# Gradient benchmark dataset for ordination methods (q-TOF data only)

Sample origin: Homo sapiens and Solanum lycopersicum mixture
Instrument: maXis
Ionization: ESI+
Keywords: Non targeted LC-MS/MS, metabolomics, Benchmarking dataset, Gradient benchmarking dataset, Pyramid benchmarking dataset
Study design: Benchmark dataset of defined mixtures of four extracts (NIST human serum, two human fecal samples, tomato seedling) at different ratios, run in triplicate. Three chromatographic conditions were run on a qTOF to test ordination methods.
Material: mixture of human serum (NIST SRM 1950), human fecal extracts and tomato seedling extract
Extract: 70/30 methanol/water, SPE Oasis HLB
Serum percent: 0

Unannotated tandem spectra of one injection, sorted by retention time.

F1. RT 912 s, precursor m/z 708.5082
```text
> 551.3294:100
> 495.2642:96
> 607.3879:74
> 663.4483:39
> 608.3939:30
> 552.3325:29
> 496.2697:25
> 664.4578:15
> 439.2010:15
> 553.3330:9
```

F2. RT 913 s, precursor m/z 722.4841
```text
> 685.4348:100
> 551.3278:36
> 495.2634:31
> 607.3923:21
> 663.4424:15
> 552.3327:11
> 496.2625:9
> 664.4504:6
> 608.3922:5
> 439.1996:5
```

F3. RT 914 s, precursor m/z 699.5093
```text
> 417.2605:100
> 697.5110:43
> 418.2656:34
> 401.2667:33
> 315.2311:11
> 419.2754:11
> 135.1199:11
> 319.2194:8
> 637.4907:8
> 551.3367:6
```

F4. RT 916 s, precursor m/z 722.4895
```text
> 685.4348:100
> 495.2647:53
> 551.3281:48
> 607.3925:34
> 663.4515:20
> 608.3945:17
> 496.2668:17
> 552.3338:16
> 439.1994:10
> 664.4598:9
```

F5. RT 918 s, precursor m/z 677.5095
```text
> 551.3268:100
> 495.2639:94
> 677.5101:70
> 607.3903:58
> 663.4546:34
> 439.2035:26
> 375.2495:15
> 435.2842:13
> 496.2673:12
> 608.3944:12
```

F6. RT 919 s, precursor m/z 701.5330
```text
> 401.2654:100
> 701.5308:64
> 402.2655:25
> 641.5177:23
> 323.2545:16
> 699.5084:14
> 417.2598:11
> 669.4795:11
> 642.5159:10
> 698.5320:9
```

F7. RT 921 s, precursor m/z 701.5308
```text
> 401.2649:100
> 701.5331:85
> 402.2689:26
> 698.5403:10
> 699.5474:10
> 323.2553:6
> 403.2708:5
> 495.2664:3
> 125.0227:3
> 641.5192:2
```

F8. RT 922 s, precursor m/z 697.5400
```text
> 401.2663:100
> 697.5381:74
> 323.2558:19
> 301.2520:17
> 113.0587:9
> 417.2617:7
> 495.2636:6
> 319.2643:5
> 357.2734:5
> 283.2383:4
```

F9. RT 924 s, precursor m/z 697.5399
```text
> 401.2654:100
> 697.5362:45
> 301.2508:16
> 323.2550:12
> 319.2676:6
> 417.2575:6
> 495.2669:5
> 113.0566:5
> 415.2473:5
> 641.5193:4
```

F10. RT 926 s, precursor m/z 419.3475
```text
> 153.0528:100
> 278.0845:24
> 154.0547:17
> 262.0508:14
> 271.1129:9
> 141.0532:9
> 191.1434:9
> 352.6713:7
> 99.0401:7
> 117.0681:6
```

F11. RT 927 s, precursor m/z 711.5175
```text
> 495.2654:100
> 551.3270:78
> 607.3907:70
> 496.2725:52
> 552.3320:50
> 608.3945:45
> 663.4501:39
> 711.5218:31
> 664.4572:25
> 439.2038:22
```

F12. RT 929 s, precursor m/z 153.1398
```text
> 153.1387:100
> 111.0916:17
> 96.0808:7
> 125.1110:5
> 120.0456:5
```

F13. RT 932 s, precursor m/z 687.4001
```text
> 685.4344:100
```

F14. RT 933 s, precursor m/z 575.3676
```text
> 475.3499:100
> 209.0543:60
> 476.3549:30
> 334.2431:28
> 352.2504:25
> 335.2432:12
> 210.0570:7
> 145.0957:7
> 242.2422:6
> 139.1462:6
```

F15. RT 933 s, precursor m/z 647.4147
```text
> 647.4209:100
> 479.2379:20
> 535.3038:19
> 591.3630:15
> 430.3865:14
> 423.1686:10
> 645.5124:7
> 431.3864:7
> 480.2377:4
> 476.3579:4
```

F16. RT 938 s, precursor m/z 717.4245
```text
> 702.3995:100
> 669.4047:81
> 670.4092:60
> 703.4062:41
> 497.2814:27
> 715.5517:23
> 717.4261:18
> 402.2892:18
> 704.4091:16
> 687.4163:14
```

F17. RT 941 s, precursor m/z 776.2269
```text
> 355.0700:100
> 359.0287:48
> 299.0591:42
> 281.0517:33
> 223.0623:32
> 356.0705:27
> 285.0093:26
> 429.0943:22
> 225.0447:20
> 371.1005:18
```

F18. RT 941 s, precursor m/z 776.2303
```text
> 355.0695:100
> 299.0616:56
> 359.0288:43
> 223.0627:35
> 356.0691:28
> 285.0112:28
> 371.1006:26
> 429.0890:20
> 357.0667:19
> 360.0294:16
```

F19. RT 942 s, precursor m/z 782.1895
```text
> 782.1872:100
> 357.0662:19
> 356.0694:12
> 358.0664:10
> 301.0584:9
> 361.0296:9
> 355.0710:8
> 300.0642:7
> 299.0613:6
> 287.0070:6
```

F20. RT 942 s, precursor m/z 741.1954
```text
> 739.5486:100
> 299.0616:64
> 359.0275:41
> 239.0938:30
> 167.0557:30
> 461.2916:29
> 647.4219:26
> 149.0440:21
> 225.0427:20
> 281.0502:19
```

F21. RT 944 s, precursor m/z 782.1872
```text
> 782.1901:100
> 357.0697:18
> 356.0672:15
> 358.0660:11
> 359.0265:10
> 361.0217:9
> 285.0079:9
> 355.0662:9
> 301.0581:8
> 184.0709:8
```

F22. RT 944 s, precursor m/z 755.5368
```text
> 755.5460:100
> 184.0728:30
> 347.1873:23
> 583.3209:16
> 358.2781:11
> 639.3801:11
> 357.2751:10
> 653.5259:8
> 699.5255:6
> 584.3203:6
```

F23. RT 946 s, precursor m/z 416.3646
```text
> 151.0748:100
> 191.1064:23
> 152.0791:17
> 150.0683:15
> 416.3665:15
> 192.1130:7
> 123.0791:6
> 138.0691:4
> 164.0810:3
> 205.1188:3
```

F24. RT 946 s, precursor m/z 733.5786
```text
> 357.2788:100
> 359.2933:52
> 358.2813:26
> 339.2680:15
> 221.1522:14
> 195.1370:12
> 175.1498:12
> 135.1191:12
> 341.2839:11
> 177.1607:11
```

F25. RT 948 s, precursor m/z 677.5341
```text
> 377.2665:100
> 677.5302:59
> 378.2708:35
> 551.3263:33
> 495.2620:31
> 607.3958:26
> 401.2740:12
> 663.4597:12
> 439.2061:10
> 617.5157:10
```

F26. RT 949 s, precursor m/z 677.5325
```text
> 377.2657:100
> 677.5317:69
> 549.3124:15
> 378.2694:15
> 605.3793:12
> 551.3275:12
> 495.2674:10
> 323.2540:9
> 607.3915:7
> 661.4366:6
```

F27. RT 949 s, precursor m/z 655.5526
```text
> 277.2533:100
> 295.2618:60
> 113.0589:32
> 278.2556:16
> 653.5125:8
> 653.4789:6
> 181.0877:4
> 209.0800:4
> 296.2552:4
> 107.0850:4
```

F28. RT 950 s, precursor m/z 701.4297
```text
> 701.4291:100
> 699.5121:2
> 643.5235:1
> 403.2831:1
> 644.5209:1
> 417.2645:1
> 698.5443:1
> 671.3724:1
> 699.4447:1
> 123.1179:1
```

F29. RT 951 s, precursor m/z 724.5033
```text
> 685.4354:100
> 686.4409:26
> 661.4361:14
> 605.3784:10
> 551.3270:9
> 495.2667:9
> 549.3144:9
> 607.3933:8
> 496.2681:5
> 662.4399:5
```

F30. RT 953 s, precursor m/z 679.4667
```text
> 377.2654:100
> 677.5327:79
> 401.2657:39
> 511.2592:32
> 549.3109:32
> 493.2503:28
> 605.3757:28
> 495.2613:27
> 567.3204:26
> 551.3303:25
```

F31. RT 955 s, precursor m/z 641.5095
```text
> 641.5132:100
> 321.2393:29
> 123.1166:7
> 134.9775:7
> 639.5298:7
> 181.0903:6
> 121.0665:6
> 89.0609:6
> 639.4927:5
> 322.2424:5
```

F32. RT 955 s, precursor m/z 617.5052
```text
> 539.9994:100
> 477.9921:77
> 455.9871:50
> 393.9723:46
> 558.0182:35
> 475.9974:33
> 415.9690:28
> 301.2134:23
> 615.5768:22
> 615.4949:22
```

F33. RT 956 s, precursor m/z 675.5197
```text
> 377.2650:100
> 675.5139:65
> 672.3871:51
> 321.2383:43
> 672.5334:31
> 673.3868:24
> 378.2668:19
> 401.2585:16
> 567.3127:15
> 511.2570:14
```

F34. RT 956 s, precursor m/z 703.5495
```text
> 701.4279:100
> 403.2790:20
> 703.5488:20
> 404.2787:4
> 323.2596:3
> 671.3814:2
> 700.5221:2
> 701.5635:2
```

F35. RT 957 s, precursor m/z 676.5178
```text
> 377.2648:100
> 321.2411:54
> 676.5178:45
> 401.2650:29
> 673.3940:18
> 495.2652:16
> 567.3151:14
> 378.2679:14
> 322.2460:14
> 674.3971:13
```

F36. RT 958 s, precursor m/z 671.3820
```text
> 671.3826:100
> 377.2639:3
> 277.2436:2
> 321.2440:2
> 414.3022:1
> 339.2700:1
> 123.0420:1
> 175.1450:1
> 295.2586:1
> 668.5388:1
```

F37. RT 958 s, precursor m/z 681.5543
```text
> 679.5275:100
> 303.2661:56
> 401.2677:41
> 496.2695:35
> 495.2663:33
> 551.3281:33
> 439.2010:27
> 567.3205:24
> 607.3958:22
> 549.3093:20
```

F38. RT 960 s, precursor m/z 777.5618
```text
> 401.2638:100
> 777.5632:80
> 402.2703:26
> 639.4954:15
> 775.5506:10
> 775.5961:9
> 640.5086:9
> 359.2549:8
> 499.3293:6
> 401.2147:6
```

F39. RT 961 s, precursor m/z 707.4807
```text
> 551.3265:100
> 495.2667:92
> 607.3871:67
> 663.4575:51
> 639.4961:30
> 496.2675:28
> 552.3304:28
> 359.2523:26
> 608.3952:25
> 439.2006:17
```

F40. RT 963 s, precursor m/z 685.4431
```text
> 685.4340:100
> 683.5363:3
> 683.3705:1
> 683.4874:1
> 267.1085:1
> 682.5711:1
> 176.0676:1
```

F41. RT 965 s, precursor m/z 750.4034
```text
> 709.3770:100
> 711.3848:52
> 710.3818:46
> 712.3755:17
> 685.4373:6
> 709.2846:6
> 750.3995:5
> 710.3027:5
> 449.3373:4
> 96.0806:4
```

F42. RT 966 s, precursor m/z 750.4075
```text
> 709.3811:100
> 710.3815:53
> 711.3759:42
> 712.3794:14
> 693.3464:6
> 498.2881:3
> 647.4150:3
> 747.2678:3
> 325.1398:2
> 709.8279:2
```

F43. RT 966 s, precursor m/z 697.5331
```text
> 697.5358:100
> 695.5345:35
> 345.2376:12
> 414.2975:11
> 417.2555:10
> 551.3258:9
> 627.5013:9
> 639.4963:9
> 339.2664:8
> 401.2598:8
```

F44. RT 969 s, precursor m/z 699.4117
```text
> 699.4130:100
> 697.5356:99
> 419.2502:9
> 335.2549:8
> 630.4738:8
> 629.4748:7
> 417.2550:4
> 549.4203:4
> 389.2475:4
> 640.5212:4
```

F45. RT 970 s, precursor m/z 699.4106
```text
> 699.4151:100
> 697.5384:45
> 629.4739:10
> 419.2528:8
> 401.2672:6
> 671.3815:4
> 137.0602:4
> 417.2543:3
> 630.4744:3
> 243.2065:2
```

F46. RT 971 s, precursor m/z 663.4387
```text
> 495.2657:100
> 551.3289:77
> 439.2041:45
> 496.2711:36
> 607.3882:33
> 440.2068:18
> 552.3281:16
> 383.1453:15
> 608.3946:10
> 384.1486:5
```

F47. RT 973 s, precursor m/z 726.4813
```text
> 685.4340:100
> 686.4413:41
> 647.4197:20
> 648.4230:12
> 687.4409:8
> 591.3618:6
> 535.3041:4
> 592.3657:3
> 495.2645:3
> 649.4157:3
```

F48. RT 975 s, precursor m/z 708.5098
```text
> 495.2619:100
> 551.3268:94
> 607.3968:50
> 663.4506:40
> 552.3289:31
> 496.2664:27
> 608.3962:25
> 439.1982:22
> 705.5718:20
> 664.4625:16
```

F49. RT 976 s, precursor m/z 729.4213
```text
> 685.4359:100
> 686.4406:62
> 729.4247:36
> 687.4402:21
> 647.4219:14
> 648.4279:7
> 683.4239:6
> 591.3600:5
> 592.3692:5
> 686.3523:4
```

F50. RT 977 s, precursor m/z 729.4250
```text
> 729.4255:100
> 685.4359:94
> 686.4349:61
> 683.4233:16
> 687.4445:15
> 684.4290:8
> 647.4197:6
> 686.3456:6
> 648.4152:5
> 685.3233:3
```

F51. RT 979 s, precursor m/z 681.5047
```text
> 401.2672:100
> 681.5042:88
> 402.2678:31
> 551.3344:21
> 621.4845:18
> 495.2644:11
> 607.4033:9
> 403.2783:9
> 608.3939:9
> 341.2463:9
```

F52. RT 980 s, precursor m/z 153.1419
```text
> 153.1379:100
> 125.1064:25
> 96.0810:7
> 111.0910:7
> 109.0719:5
```

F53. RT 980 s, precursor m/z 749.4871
```text
> 709.3822:100
> 681.5071:72
> 710.3831:46
> 401.2643:44
> 711.3704:41
> 682.5105:26
> 683.5338:12
> 681.4505:11
> 402.2705:9
> 693.3560:8
```

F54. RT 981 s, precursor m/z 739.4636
```text
> 681.5043:100
> 401.2645:73
> 682.5154:46
> 683.5515:17
> 683.5031:13
> 402.2649:11
> 737.5400:6
> 647.4134:6
> 401.2080:6
> 323.1331:6
```

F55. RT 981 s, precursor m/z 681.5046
```text
> 401.2657:100
> 681.5058:75
> 402.2685:24
> 403.2777:4
> 125.0189:3
> 495.2717:2
```

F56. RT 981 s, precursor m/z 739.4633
```text
> 681.5050:100
> 401.2677:57
> 682.5093:47
> 402.2687:11
> 683.5062:7
> 737.5366:6
> 736.5488:4
> 647.4229:3
> 403.2708:3
> 303.2265:3
```

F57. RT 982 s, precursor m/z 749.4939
```text
> 681.5054:100
> 401.2656:93
> 682.5081:54
> 402.2690:22
> 709.3798:21
> 683.5115:11
> 711.3973:7
> 710.3846:6
> 403.2745:6
> 579.4775:3
```

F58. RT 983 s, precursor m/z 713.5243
```text
> 713.5314:100
> 653.5131:41
> 335.1656:20
> 375.2016:13
> 654.5133:12
> 351.2477:12
> 669.4034:12
> 339.1690:10
> 123.0407:9
> 237.1123:8
```

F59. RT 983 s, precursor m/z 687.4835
```text
> 685.4345:100
> 685.5355:61
> 323.2533:9
> 385.2686:5
> 301.2469:5
> 685.3397:4
> 333.1753:4
> 625.5165:3
> 684.5689:3
> 402.2683:3
```

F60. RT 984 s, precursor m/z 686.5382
```text
> 686.5414:100
> 323.2571:32
> 683.5122:31
> 385.2707:24
> 402.2678:22
> 403.2736:17
> 684.5584:16
> 625.5114:11
> 301.2491:10
> 401.2741:9
```
